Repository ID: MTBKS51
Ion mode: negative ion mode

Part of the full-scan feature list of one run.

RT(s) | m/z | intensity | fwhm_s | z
5 | 146.939 | 1.6e1 | 5 | -
6 | 235.934 | 7.3e0 | 5 | -
7 | 101.950 | 4.3e0 | 4 | -
7 | 232.042 | 2.0e0 | 4 | -
7 | 148.897 | 3.0e0 | 7 | -
8 | 469.760 | 4.3e0 | 4 | -
8 | 100.958 | 4.1e0 | 2 | -
8 | 307.859 | 4.1e0 | 5 | -
8 | 103.921 | 9.1e0 | 4 | -
8 | 105.935 | 6.1e0 | 7 | -
8 | 138.008 | 3.0e0 | 4 | -
9 | 146.937 | 1.6e1 | 4 | -
9 | 182.953 | 2.0e0 | 8 | -
10 | 180.894 | 5.1e0 | 6 | -
10 | 102.952 | 3.4e1 | 4 | -
10 | 173.871 | 1.2e1 | 8 | -
10 | 100.937 | 5.1e0 | 4 | -
12 | 103.918 | 1.0e1 | 5 | -
12 | 190.927 | 1.7e1 | 6 | -
13 | 172.879 | 3.0e0 | 7 | -
13 | 206.973 | 2.4e1 | 15 | -
13 | 161.892 | 5.1e0 | 4 | -
13 | 352.871 | 4.1e0 | 4 | -
13 | 136.859 | 2.0e0 | 5 | -
13 | 122.898 | 2.0e0 | 4 | -
14 | 146.938 | 1.6e1 | 6 | -
14 | 178.976 | 1.2e1 | 9 | -
14 | 156.889 | 5.1e0 | 4 | -
14 | 182.953 | 2.0e0 | 8 | -
15 | 134.993 | 1.4e1 | 5 | -
15 | 103.925 | 9.8e0 | 6 | -
17 | 134.989 | 1.3e1 | 8 | -
17 | 160.895 | 6.5e0 | 4 | -
17 | 336.858 | 4.1e0 | 4 | -
17 | 145.930 | 1.1e1 | 3 | -
18 | 180.900 | 6.9e0 | 8 | -
18 | 158.987 | 3.0e0 | 4 | -
18 | 118.995 | 8.1e0 | 12 | -
18 | 117.936 | 5.2e0 | 4 | -
18 | 459.770 | 3.0e0 | 5 | -
19 | 112.993 | 4.1e0 | 5 | -
19 | 296.843 | 2.0e0 | 4 | -
19 | 163.884 | 2.0e0 | 4 | -
20 | 262.857 | 1.1e1 | 7 | -
21 | 164.910 | 3.3e0 | 4 | -
22 | 183.013 | 1.6e1 | 17 | -
22 | 146.943 | 1.5e1 | 5 | -
22 | 134.994 | 1.4e1 | 4 | -
23 | 173.869 | 1.3e1 | 5 | -
23 | 178.980 | 1.0e1 | 7 | -
23 | 150.911 | 3.0e0 | 6 | -
24 | 162.893 | 1.3e1 | 4 | -
25 | 103.921 | 1.0e1 | 10 | -
25 | 102.947 | 2.6e1 | 6 | -
26 | 116.931 | 1.4e1 | 11 | -
27 | 165.900 | 5.1e0 | 5 | -
27 | 105.936 | 6.1e0 | 3 | -
28 | 103.924 | 1.0e1 | 2 | -
28 | 134.865 | 4.1e0 | 8 | -
28 | 147.889 | 3.0e0 | 6 | -
28 | 162.985 | 1.1e1 | 6 | -
28 | 263.866 | 1.0e1 | 3 | -
29 | 102.949 | 3.0e1 | 26 | -
29 | 162.980 | 1.6e1 | 12 | -
29 | 114.943 | 6.1e0 | 4 | -
29 | 156.961 | 3.0e0 | 5 | -
29 | 100.930 | 5.6e0 | 3 | -
29 | 456.745 | 3.0e0 | 4 | -
30 | 145.931 | 9.7e0 | 6 | -
30 | 161.895 | 5.7e0 | 3 | -
31 | 138.016 | 4.1e0 | 5 | -
31 | 182.950 | 3.0e0 | 5 | -
31 | 173.872 | 1.2e1 | 5 | -
31 | 156.893 | 5.3e0 | 2 | -
31 | 130.893 | 3.0e0 | 4 | -
32 | 134.987 | 1.3e1 | 5 | -
32 | 117.927 | 5.1e0 | 4 | -
33 | 145.936 | 6.1e0 | 8 | -
33 | 162.901 | 5.1e0 | 3 | -
34 | 190.932 | 1.9e1 | 6 | -
36 | 147.941 | 2.0e0 | 6 | -
37 | 194.906 | 2.0e0 | 4 | -
37 | 147.891 | 2.0e0 | 5 | -
37 | 173.871 | 1.6e1 | 5 | -
38 | 116.927 | 2.0e1 | 7 | -
39 | 134.866 | 5.1e0 | 3 | -
39 | 178.977 | 1.6e1 | 4 | -
39 | 118.992 | 1.0e1 | 4 | -
39 | 105.934 | 5.1e0 | 6 | -
40 | 134.989 | 1.8e1 | 3 | -
41 | 116.923 | 7.0e0 | 4 | -
43 | 777.807 | 2.5e1 | 3 | -
43 | 102.986 | 2.3e1 | 4 | -
44 | 990.790 | 3.8e1 | 2 | -
44 | 649.831 | 3.6e1 | 3 | -
44 | 859.834 | 3.4e1 | 3 | -
44 | 663.826 | 2.2e1 | 3 | -
44 | 992.808 | 2.1e1 | 3 | -
44 | 792.775 | 1.7e1 | 3 | -
44 | 360.933 | 1.5e1 | 2 | -
44 | 231.916 | 1.0e1 | 2 | -
52 | 355.087 | 1.8e1 | 3 | -
54 | 154.001 | 2.4e1 | 4 | -
54 | 362.714 | 3.2e1 | 6 | -
54 | 171.002 | 1.5e1 | 3 | -
55 | 380.978 | 1.3e1 | 3 | -
55 | 617.967 | 1.0e1 | 3 | -
56 | 199.918 | 3.6e1 | 4 | -
57 | 101.025 | 3.4e1 | 2 | -
57 | 1079.184 | 3.1e1 | 4 | -
57 | 1053.085 | 3.4e1 | 3 | -
57 | 149.047 | 3.1e1 | 2 | -
57 | 662.093 | 2.9e1 | 3 | -
58 | 211.902 | 3.8e1 | 6 | -
58 | 938.031 | 3.4e1 | 3 | -
59 | 195.909 | 3.6e1 | 7 | -
59 | 1091.005 | 3.2e1 | 4 | -
59 | 221.029 | 2.5e1 | 3 | -
59 | 872.958 | 2.0e1 | 4 | -
60 | 764.861 | 2.2e1 | 3 | -
60 | 116.925 | 1.2e1 | 6 | -
60 | 748.878 | 3.3e1 | 4 | -
60 | 713.913 | 3.2e1 | 6 | -
60 | 542.693 | 1.9e1 | 4 | -
61 | 286.804 | 3.2e1 | 7 | -
61 | 137.007 | 2.8e1 | 5 | -
61 | 506.733 | 1.1e1 | 6 | -
61 | 700.986 | 2.3e1 | 5 | -
62 | 492.992 | 3.2e1 | 5 | -
62 | 226.801 | 1.2e1 | 5 | -
62 | 119.032 | 1.1e1 | 3 | -
62 | 741.834 | 1.0e1 | 4 | -
62 | 113.029 | 6.1e0 | 4 | -
62 | 651.058 | 1.1e1 | 5 | -
64 | 142.998 | 2.6e1 | 10 | -
64 | 601.130 | 1.5e1 | 4 | -
64 | 955.064 | 1.5e1 | 5 | -
64 | 680.947 | 6.1e0 | 5 | -
65 | 606.077 | 3.8e1 | 3 | -
65 | 168.892 | 1.5e1 | 8 | -
65 | 234.916 | 1.3e1 | 2 | -
65 | 755.869 | 5.1e0 | 5 | -
65 | 337.072 | 1.4e1 | 4 | -
65 | 145.018 | 1.0e1 | 3 | -
66 | 354.824 | 5.6e0 | 4 | -
67 | 372.953 | 5.1e0 | 6 | -
68 | 129.020 | 1.4e1 | 9 | -
68 | 384.782 | 6.1e0 | 3 | -
69 | 566.052 | 3.8e1 | 4 | -
69 | 503.165 | 2.6e1 | 8 | -
69 | 145.013 | 1.3e1 | 5 | -
70 | 146.043 | 9.7e0 | 4 | -
70 | 705.031 | 8.1e0 | 3 | -
70 | 479.950 | 1.7e1 | 5 | -
70 | 183.013 | 1.5e1 | 3 | -
71 | 457.964 | 2.3e1 | 3 | -
71 | 143.044 | 1.8e1 | 4 | -
71 | 288.069 | 1.6e1 | 6 | -
71 | 338.062 | 1.6e1 | 4 | -
71 | 308.088 | 1.5e1 | 3 | -
72 | 307.080 | 2.9e1 | 5 | -
72 | 546.875 | 1.7e1 | 4 | -
72 | 330.026 | 1.0e1 | 6 | -
72 | 160.010 | 1.4e1 | 4 | -
72 | 371.951 | 1.1e1 | 4 | -
73 | 254.083 | 2.6e1 | 11 | -
73 | 566.061 | 1.8e1 | 4 | -
73 | 116.929 | 1.5e1 | 9 | -
74 | 323.028 | 2.1e1 | 4 | -
74 | 441.993 | 1.6e1 | 5 | -
74 | 855.960 | 1.3e1 | 4 | -
74 | 457.966 | 2.5e1 | 6 | -
74 | 666.069 | 1.1e1 | 4 | -
74 | 853.924 | 7.1e0 | 3 | -
74 | 444.994 | 6.1e0 | 3 | -
74 | 607.901 | 6.1e0 | 5 | -
74 | 781.200 | 6.1e0 | 4 | -
75 | 458.959 | 2.7e1 | 3 | -
75 | 452.948 | 8.1e0 | 5 | -
75 | 210.085 | 1.2e1 | 4 | -
75 | 496.932 | 1.0e1 | 4 | -
75 | 388.033 | 8.1e0 | 4 | -
76 | 503.157 | 3.1e1 | 6 | -
76 | 892.930 | 1.7e1 | 5 | -
76 | 230.845 | 9.1e0 | 4 | -
76 | 794.974 | 6.1e0 | 5 | -
76 | 152.898 | 3.2e1 | 10 | -
76 | 345.919 | 2.8e1 | 4 | -
76 | 168.895 | 1.5e1 | 6 | -
76 | 195.040 | 1.3e1 | 4 | -
76 | 807.927 | 1.0e1 | 3 | -
76 | 427.994 | 9.5e0 | 4 | -
77 | 156.900 | 7.1e0 | 5 | -
77 | 1152.992 | 1.4e1 | 3 | -
77 | 160.897 | 7.1e0 | 6 | -
78 | 771.976 | 1.2e1 | 4 | -
78 | 531.915 | 1.3e1 | 4 | -
78 | 876.944 | 8.1e0 | 6 | -
79 | 819.998 | 3.1e1 | 3 | -
79 | 822.996 | 1.2e1 | 3 | -
79 | 497.955 | 9.1e0 | 4 | -
79 | 357.885 | 3.1e1 | 4 | -
79 | 341.117 | 2.0e1 | 5 | -
79 | 611.157 | 8.1e0 | 7 | -
80 | 344.038 | 3.0e1 | 5 | -
80 | 742.026 | 2.1e1 | 2 | -
80 | 101.022 | 7.4e0 | 6 | -
81 | 290.985 | 2.5e1 | 7 | -
81 | 410.940 | 2.0e1 | 5 | -
81 | 540.911 | 1.5e1 | 3 | -
81 | 152.893 | 2.5e1 | 4 | -
81 | 767.974 | 2.0e1 | 6 | -
81 | 452.948 | 1.6e1 | 3 | -
81 | 1115.044 | 1.4e1 | 6 | -
81 | 1100.068 | 1.4e1 | 6 | -
81 | 820.148 | 1.4e1 | 5 | -
81 | 510.894 | 9.1e0 | 8 | -
82 | 1129.027 | 3.1e1 | 6 | -
82 | 455.989 | 1.8e1 | 4 | -
82 | 1156.036 | 1.1e1 | 5 | -
82 | 743.028 | 2.8e1 | 6 | -
82 | 358.594 | 2.3e1 | 4 | -
82 | 179.999 | 1.9e1 | 11 | -
82 | 341.108 | 1.7e1 | 4 | -
82 | 184.873 | 1.5e1 | 7 | -
82 | 696.116 | 1.2e1 | 4 | -
83 | 1154.009 | 3.4e1 | 5 | -
83 | 227.023 | 2.4e1 | 11 | -
83 | 870.948 | 2.0e1 | 4 | -
83 | 363.028 | 1.2e1 | 4 | -
83 | 508.902 | 3.8e1 | 11 | -
83 | 399.992 | 2.7e1 | 5 | -
83 | 1114.042 | 2.4e1 | 8 | -
83 | 278.074 | 2.0e1 | 4 | -
83 | 116.928 | 1.8e1 | 5 | -
83 | 606.860 | 1.6e1 | 4 | -
83 | 661.065 | 1.3e1 | 5 | -
83 | 167.884 | 1.1e1 | 4 | -
83 | 475.940 | 1.0e1 | 4 | -
83 | 128.934 | 8.1e0 | 4 | -
84 | 1129.003 | 3.8e1 | 8 | -
84 | 637.103 | 3.7e1 | 8 | -
84 | 1078.076 | 1.7e1 | 4 | -
84 | 452.953 | 2.2e1 | 3 | -
84 | 892.169 | 1.3e1 | 6 | -
84 | 792.985 | 9.1e0 | 7 | -
85 | 721.039 | 2.8e1 | 10 | -
85 | 1437.082 | 1.5e1 | 3 | -
85 | 760.007 | 2.1e1 | 5 | -
85 | 195.974 | 1.8e1 | 5 | -
85 | 459.950 | 1.6e1 | 3 | -
85 | 1424.134 | 1.4e1 | 8 | -
85 | 651.990 | 1.3e1 | 7 | -
85 | 723.028 | 1.3e1 | 4 | -
86 | 1080.055 | 2.0e1 | 5 | -
86 | 1423.151 | 2.3e1 | 7 | -
86 | 853.942 | 2.0e1 | 4 | -
87 | 743.014 | 2.0e1 | 9 | -
87 | 1690.244 | 1.6e1 | 4 | -
87 | 494.926 | 1.5e1 | 5 | -
87 | 1077.064 | 3.4e1 | 10 | 1
87 | 554.917 | 2.9e1 | 5 | -
87 | 495.950 | 2.0e1 | 3 | -
87 | 404.042 | 1.8e1 | 6 | -
87 | 479.942 | 1.8e1 | 7 | -
87 | 765.038 | 1.4e1 | 4 | -
87 | 729.026 | 6.1e0 | 6 | -
87 | 1386.110 | 5.1e0 | 3 | -
88 | 764.021 | 2.9e1 | 5 | -
88 | 356.992 | 2.0e1 | 4 | -
88 | 620.004 | 1.1e1 | 6 | -
88 | 727.024 | 1.0e1 | 3 | -
88 | 185.057 | 9.3e0 | 3 | -
88 | 315.002 | 2.4e1 | 3 | -
88 | 707.052 | 1.3e1 | 4 | -
88 | 1062.116 | 1.1e1 | 4 | -
88 | 153.063 | 6.1e0 | 4 | -
89 | 166.102 | 9.1e0 | 5 | -
89 | 360.413 | 7.7e0 | 4 | -
89 | 179.046 | 3.8e1 | 8 | -
89 | 160.008 | 2.4e1 | 5 | -
89 | 651.123 | 2.3e1 | 3 | -
89 | 817.986 | 2.2e1 | 5 | -
89 | 1161.056 | 1.1e1 | 4 | -
89 | 555.952 | 1.0e1 | 3 | -
90 | 706.040 | 1.5e1 | 5 | -
90 | 812.000 | 5.1e0 | 3 | -
90 | 495.928 | 2.6e1 | 5 | -
91 | 184.873 | 1.3e1 | 7 | -
91 | 1080.069 | 1.2e1 | 4 | -
92 | 493.951 | 3.8e1 | 8 | -
92 | 565.050 | 3.0e1 | 7 | -
92 | 867.970 | 1.0e1 | 5 | -
92 | 871.969 | 8.1e0 | 5 | -
92 | 899.089 | 2.3e1 | 6 | -
92 | 900.106 | 1.0e1 | 5 | -
92 | 816.981 | 8.4e0 | 4 | -
92 | 186.867 | 7.1e0 | 3 | -
93 | 611.915 | 4.1e0 | 4 | -
93 | 278.075 | 1.9e1 | 5 | -
94 | 330.985 | 1.6e1 | 6 | -
94 | 346.817 | 1.6e1 | 7 | -
94 | 323.880 | 5.1e0 | 5 | -
94 | 152.895 | 3.5e1 | 15 | -
94 | 195.035 | 2.7e1 | 5 | -
94 | 1380.166 | 2.6e1 | 6 | -
94 | 111.010 | 1.4e1 | 3 | -
94 | 196.888 | 1.2e1 | 3 | -
95 | 410.948 | 2.5e1 | 10 | -
95 | 606.886 | 2.1e1 | 3 | -
95 | 1098.064 | 1.0e1 | 3 | -
95 | 137.011 | 3.5e1 | 8 | -
95 | 1136.030 | 2.8e1 | 5 | -
95 | 226.882 | 2.4e1 | 6 | -
95 | 807.934 | 2.3e1 | 7 | -
95 | 891.198 | 1.7e1 | 6 | -
96 | 834.963 | 2.1e1 | 3 | -
96 | 760.004 | 1.8e1 | 3 | -
96 | 1076.111 | 9.6e0 | 4 | -
96 | 356.005 | 7.1e0 | 5 | -
96 | 229.026 | 6.1e0 | 5 | -
96 | 1152.014 | 3.7e1 | 14 | 1
96 | 508.911 | 3.7e1 | 10 | -
96 | 195.977 | 2.2e1 | 4 | -
96 | 247.841 | 1.7e1 | 3 | -
96 | 412.935 | 9.1e0 | 9 | -
97 | 330.978 | 2.0e1 | 6 | -
97 | 1137.007 | 1.9e1 | 4 | -
97 | 205.902 | 7.1e0 | 4 | -
97 | 490.861 | 5.1e0 | 3 | -
97 | 168.890 | 2.0e1 | 3 | -
97 | 1102.059 | 1.3e1 | 5 | -
97 | 502.920 | 5.1e0 | 5 | -
97 | 186.860 | 4.7e0 | 3 | -
98 | 134.973 | 1.3e1 | 4 | -
98 | 413.950 | 1.1e1 | 4 | -
98 | 612.126 | 6.5e0 | 3 | -
98 | 1099.049 | 6.1e0 | 3 | -
98 | 452.955 | 2.1e1 | 3 | -
98 | 360.529 | 8.8e0 | 6 | -
99 | 870.947 | 2.6e1 | 12 | -
99 | 606.868 | 2.0e1 | 4 | -
99 | 260.016 | 2.0e1 | 5 | -
99 | 358.320 | 1.8e1 | 5 | -
99 | 693.006 | 1.2e1 | 4 | -
99 | 105.963 | 6.1e0 | 3 | -
99 | 849.935 | 3.3e1 | 7 | -
99 | 162.895 | 5.1e0 | 4 | -
100 | 1116.037 | 2.6e1 | 8 | -
100 | 1153.987 | 2.6e1 | 8 | 1
100 | 479.929 | 1.6e1 | 4 | -
100 | 1527.010 | 1.6e1 | 5 | -
100 | 128.033 | 1.6e1 | 6 | -
100 | 920.866 | 1.3e1 | 3 | -
100 | 517.919 | 1.3e1 | 4 | -
100 | 425.866 | 1.3e1 | 6 | -
100 | 278.076 | 3.1e1 | 6 | -
100 | 765.975 | 2.8e1 | 8 | -
100 | 661.059 | 2.8e1 | 8 | -
100 | 1101.053 | 2.4e1 | 6 | -
100 | 1127.008 | 1.8e1 | 4 | -
100 | 1490.068 | 1.7e1 | 4 | -
100 | 778.979 | 1.4e1 | 4 | -
100 | 441.983 | 1.2e1 | 4 | -
101 | 357.357 | 3.5e1 | 5 | -
101 | 797.024 | 3.3e1 | 4 | -
101 | 834.964 | 3.0e1 | 3 | -
101 | 1137.994 | 2.6e1 | 5 | -
101 | 1166.957 | 1.3e1 | 7 | -
101 | 762.972 | 9.4e0 | 7 | -
101 | 774.968 | 3.8e1 | 11 | -
101 | 179.996 | 3.7e1 | 12 | -
101 | 520.071 | 2.6e1 | 10 | -
101 | 1117.070 | 2.1e1 | 3 | -
101 | 475.953 | 1.8e1 | 4 | -
101 | 145.049 | 1.7e1 | 8 | -
101 | 511.938 | 1.6e1 | 5 | -
101 | 744.013 | 1.6e1 | 5 | -
101 | 851.920 | 1.6e1 | 4 | -
101 | 721.051 | 9.6e0 | 7 | -
101 | 134.978 | 8.1e0 | 7 | -
101 | 892.173 | 7.6e0 | 7 | -
101 | 118.016 | 6.1e0 | 5 | -
101 | 503.943 | 5.1e0 | 4 | -
102 | 195.977 | 3.8e1 | 5 | -
102 | 762.106 | 3.3e1 | 5 | -
102 | 276.987 | 2.2e1 | 4 | -
102 | 101.021 | 1.0e1 | 6 | -
103 | 867.944 | 3.7e1 | 3 | -
103 | 452.945 | 2.3e1 | 4 | -
103 | 1140.005 | 1.4e1 | 4 | -
103 | 522.996 | 1.4e1 | 3 | -
103 | 481.911 | 1.2e1 | 5 | -
103 | 276.001 | 1.1e1 | 7 | -
103 | 1099.086 | 1.1e1 | 3 | -
103 | 390.002 | 9.1e0 | 5 | -
103 | 183.010 | 8.1e0 | 4 | -
103 | 266.888 | 3.3e1 | 3 | -
103 | 565.045 | 2.5e1 | 4 | -
103 | 509.908 | 1.6e1 | 4 | -
